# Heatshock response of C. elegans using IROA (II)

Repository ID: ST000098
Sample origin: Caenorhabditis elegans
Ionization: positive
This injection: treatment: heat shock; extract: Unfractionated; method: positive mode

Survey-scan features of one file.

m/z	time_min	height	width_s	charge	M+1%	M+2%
133.0689	2.91	1.1e6	10	-	-	-
337.1575	2.91	1.1e6	4	-	-	-
87.0441	2.91	1.1e6	11	-	-	-
205.0316	2.91	1.0e6	7	-	-	-
136.0792	2.91	7.9e5	9	-	-	-
157.9739	2.91	7.4e5	68	-	-	-
332.0753	2.91	6.0e5	6	-	-	-
118.9427	2.93	5.6e6	58	-	-	-
136.9533	2.93	5.1e6	58	-	-	-
161.9696	2.93	2.2e6	60	-	-	-
103.1118	2.93	1.7e6	160	-	-	-
99.0033	2.93	1.2e6	57	-	-	-
179.0002	2.93	1.2e6	57	-	-	-
164.9482	2.93	9.4e5	57	-	-	-
140.9617	2.93	9.1e5	70	-	-	-
126.9983	2.93	9.1e5	59	-	-	-
163.9650	2.93	7.3e5	61	-	-	-
132.9583	2.93	6.6e5	58	-	-	-
84.9597	2.95	3.3e6	59	-	-	-
139.9633	2.95	1.2e6	70	-	-	-
138.0780	2.99	2.1e6	8	-	-	-
138.1144	2.99	1.8e6	9	-	-	-
203.1026	2.99	1.4e6	7	-	-	-
225.0845	2.99	8.8e5	7	-	-	-
145.9545	2.99	5.8e5	61	-	-	-
146.9376	2.99	5.7e5	57	-	-	-
155.0871	3.01	3.7e6	7	-	-	-
139.1190	3.01	2.6e6	8	-	-	-
216.0544	3.01	1.6e6	8	-	-	-
176.0658	3.01	1.0e6	7	-	-	-
158.0973	3.01	1.0e6	8	-	-	-
182.0858	3.01	9.5e5	6	-	-	-
233.0300	3.01	7.4e5	7	-	-	-
134.1023	3.01	6.9e5	5	-	-	-
369.1415	3.01	6.4e5	5	-	-	-
323.1359	3.01	5.6e5	4	-	-	-
174.1431	3.02	7.3e6	8	-	-	-
178.1565	3.02	5.7e6	8	-	-	-
159.1006	3.02	4.1e6	7	-	-	-
134.1063	3.02	2.4e6	8	-	-	-
